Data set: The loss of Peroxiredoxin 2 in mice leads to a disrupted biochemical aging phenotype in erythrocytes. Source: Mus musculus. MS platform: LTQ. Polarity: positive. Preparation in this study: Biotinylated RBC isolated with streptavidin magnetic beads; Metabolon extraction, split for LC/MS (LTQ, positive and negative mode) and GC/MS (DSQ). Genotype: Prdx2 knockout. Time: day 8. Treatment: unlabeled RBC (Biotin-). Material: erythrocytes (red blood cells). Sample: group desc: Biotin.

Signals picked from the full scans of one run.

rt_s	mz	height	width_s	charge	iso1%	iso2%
364	797.5	2.5e4	4	-	-	-
364	672.0	2.1e4	5	-	-	-
364	691.6	1.9e4	3	-	-	-
364	239.2	1.6e4	4	-	-	-
364	343.5	1.4e4	2	-	-	-
364	753.7	1.3e4	3	-	-	-
364	352.5	1.1e4	3	-	-	-
364	370.2	1.0e4	2	-	-	-
364	301.0	9.8e3	3	-	-	-
364	462.1	9.7e3	3	-	-	-
364	964.1	7.4e3	3	-	-	-
364	252.3	7.4e3	3	-	-	-
364	826.5	5.2e4	5	-	-	-
364	130.2	4.5e4	8	-	-	-
364	376.2	1.5e4	2	-	-	-
364	159.2	1.2e4	5	-	-	-
364	369.4	1.2e4	2	-	-	-
364	316.1	9.4e3	3	-	-	-
364	862.6	8.2e3	3	-	-	-
364	666.8	7.8e3	4	-	-	-
365	205.1	6.6e4	3	-	-	-
365	783.9	3.3e4	4	-	-	-
365	273.2	1.8e4	2	-	-	-
365	983.8	1.6e4	4	-	-	-
365	260.1	1.3e4	6	-	-	-
365	642.9	1.2e4	4	-	-	-
365	494.3	1.2e4	3	-	-	-
365	128.3	1.2e4	4	-	-	-
365	754.3	1.1e4	5	-	-	-
365	380.0	1.1e4	2	-	-	-
365	129.1	3.0e4	14	-	-	-
365	368.3	2.7e4	12	-	-	-
365	904.5	1.7e4	2	-	-	-
365	337.2	1.7e4	3	-	-	-
365	254.2	1.6e4	2	-	-	-
365	886.4	1.6e4	2	-	-	-
365	311.3	1.1e4	4	-	-	-
365	248.1	7.9e3	3	-	-	-
366	662.0	3.3e4	4	-	-	-
366	406.1	2.2e4	3	-	-	-
366	877.5	2.1e4	2	1	86	-
366	850.2	2.1e4	3	-	-	-
366	446.4	1.7e4	2	-	-	-
366	981.4	1.7e4	2	-	-	-
366	510.9	1.6e4	6	-	-	-
366	870.6	1.4e4	5	-	-	-
366	347.0	1.1e4	3	-	-	-
366	502.2	9.8e3	2	-	-	-
366	731.4	8.2e3	2	-	-	-
366	858.1	7.7e3	4	-	-	-
366	131.2	7.4e3	4	-	-	-
366	468.0	7.0e4	2	1	37	-
366	812.6	6.9e4	6	-	-	-
366	825.4	5.0e4	4	-	-	-
366	424.5	4.7e4	2	-	-	-
366	338.2	3.9e4	3	-	-	-
366	327.0	3.9e4	2	-	-	-
366	832.3	2.7e4	3	-	-	-
366	839.2	2.6e4	2	1	78	-
366	896.4	2.5e4	3	1	71	-
366	517.1	2.4e4	3	1	51	-
366	510.3	2.3e4	4	-	-	-
366	857.6	1.7e4	3	-	-	-
366	728.2	1.7e4	2	-	-	-
366	927.9	1.4e4	3	-	-	-
366	722.8	1.3e4	4	-	-	-
366	916.0	1.3e4	4	-	-	-
366	288.9	1.3e4	5	-	-	-
366	319.9	1.2e4	3	-	-	-
366	497.4	1.2e4	4	-	-	-
366	926.2	1.1e4	3	-	-	-
366	866.4	1.1e4	3	-	-	-
366	463.5	1.0e4	3	-	-	-
366	558.6	8.2e3	3	-	-	-
366	815.5	5.8e4	4	1	79	-
366	431.3	5.8e4	3	-	-	-
366	842.7	4.4e4	2	-	-	-
366	817.6	4.2e4	2	-	-	-
366	432.3	3.6e4	5	-	-	-
366	384.4	3.2e4	14	-	-	-
366	894.4	3.1e4	4	1	78	-
366	885.9	3.1e4	6	-	-	-
366	841.5	2.3e4	4	-	-	-
366	613.1	1.9e4	2	-	-	-
366	607.9	1.8e4	4	-	-	-
366	963.6	1.8e4	2	-	-	-
366	525.1	1.5e4	2	-	-	-
366	845.5	1.4e4	6	-	-	-
366	341.3	1.4e4	4	-	-	-
366	342.3	1.3e4	4	-	-	-
366	343.2	1.2e4	2	-	-	-
366	768.5	1.1e4	5	-	-	-
366	373.3	1.1e4	5	-	-	-
366	292.3	1.1e4	4	-	-	-
366	740.8	9.2e3	5	-	-	-
366	992.3	8.4e3	3	-	-	-
367	774.4	5.9e4	3	-	-	-
367	332.8	3.9e4	5	-	-	-
367	776.4	3.5e4	2	1	61	-
367	490.3	2.6e4	4	-	-	-
367	323.6	2.6e4	6	-	-	-
367	509.6	2.1e4	4	-	-	-
367	524.1	2.0e4	6	-	-	-
367	458.2	1.8e4	4	-	-	-
367	276.2	1.7e4	6	-	-	-
367	646.4	1.6e4	5	-	-	-
367	874.5	1.5e4	8	-	-	-
367	253.2	1.5e4	3	-	-	-
367	339.3	1.5e4	5	-	-	-
367	438.2	1.4e4	3	-	-	-
367	357.2	1.4e4	3	-	-	-
367	931.3	1.3e4	4	-	-	-
367	270.1	1.2e4	7	-	-	-
367	475.3	1.1e4	2	-	-	-
367	590.1	9.0e3	3	-	-	-
367	685.9	8.4e3	2	-	-	-
367	609.5	6.9e4	6	-	-	-
367	801.2	6.3e4	6	-	-	-
367	703.5	4.1e4	3	-	-	-
367	903.7	3.5e4	4	-	-	-
367	222.2	3.2e4	4	-	-	-
367	798.4	2.5e4	6	-	-	-
367	692.3	2.4e4	5	-	-	-
367	257.1	2.4e4	6	-	-	-
367	822.0	2.3e4	4	-	-	-
367	752.4	2.1e4	5	-	-	-
367	274.2	2.0e4	3	-	-	-
367	865.3	1.7e4	6	-	-	-
367	340.4	1.4e4	4	-	-	-
367	127.2	1.2e4	4	-	-	-
367	626.1	9.9e3	3	-	-	-
368	546.1	3.9e4	5	1	56	-
368	399.2	3.8e4	6	-	-	-
368	449.9	3.2e4	9	-	-	-
368	344.2	2.5e4	13	-	-	-
368	701.1	2.3e4	5	1	65	-
368	444.1	2.2e4	2	-	-	-
368	470.2	2.1e4	6	-	-	-
368	721.3	1.9e4	4	-	-	-
368	793.1	1.9e4	8	-	-	-
368	376.0	1.8e4	3	-	-	-
368	663.5	1.8e4	6	-	-	-
368	361.4	1.8e4	5	-	-	-
368	252.2	1.8e4	4	-	-	-
368	531.5	1.8e4	4	-	-	-
368	482.3	1.6e4	3	-	-	-
368	372.3	1.6e4	3	-	-	-
368	586.3	1.6e4	5	-	-	-
368	899.4	1.3e4	3	-	-	-
368	347.4	1.2e4	2	-	-	-
368	701.9	1.1e4	3	-	-	-
368	659.5	6.9e4	2	-	-	-
368	637.5	4.9e4	4	-	-	-
368	718.5	4.1e4	6	-	-	-
368	691.1	3.3e4	6	-	-	-
368	385.4	2.2e4	11	-	-	-
368	849.6	2.2e4	6	-	-	-
368	476.4	2.1e4	3	-	-	-
368	548.3	2.0e4	6	-	-	-
368	388.2	2.0e4	9	-	-	-
368	214.2	2.0e4	7	-	-	-
368	309.2	1.8e4	5	-	-	-
368	158.2	1.7e4	7	-	-	-
368	916.4	1.7e4	4	-	-	-
368	366.4	1.4e4	5	-	-	-
368	910.5	1.4e4	4	-	-	-
368	314.3	1.4e4	7	-	-	-
368	684.3	1.3e4	3	-	-	-
368	660.2	6.5e4	5	-	-	-
368	876.5	4.9e4	5	1	69	-
368	807.8	3.8e4	3	-	-	-
368	503.3	3.5e4	6	-	-	-
368	336.6	3.2e4	4	-	-	-
368	190.1	3.2e4	3	-	-	-
368	383.3	3.2e4	3	-	-	-
368	352.4	3.1e4	2	-	-	-
368	377.3	3.1e4	6	-	-	-
368	305.0	3.0e4	5	-	-	-
368	251.1	2.8e4	5	-	-	-
368	885.5	2.8e4	5	-	-	-
368	775.4	2.6e4	7	-	-	-
368	780.4	2.2e4	4	-	-	-
368	379.4	2.2e4	4	-	-	-
368	504.3	2.2e4	2	-	-	-
368	714.0	2.0e4	3	-	-	-
368	348.3	2.0e4	3	-	-	-
368	644.3	1.9e4	10	-	-	-
368	662.4	1.9e4	6	-	-	-
368	439.0	1.5e4	6	-	-	-
368	675.3	1.5e4	5	-	-	-
368	293.1	1.4e4	4	-	-	-
369	746.5	6.2e4	4	1	59	-
369	362.1	4.2e4	12	-	-	-
369	255.2	3.7e4	6	-	-	-
369	317.9	3.5e4	5	-	-	-
369	913.9	2.7e4	1	-	-	-
369	428.0	2.6e4	4	-	-	-
369	875.5	2.5e4	4	-	-	-
369	799.8	2.4e4	6	-	-	-
369	346.2	2.2e4	10	-	-	-
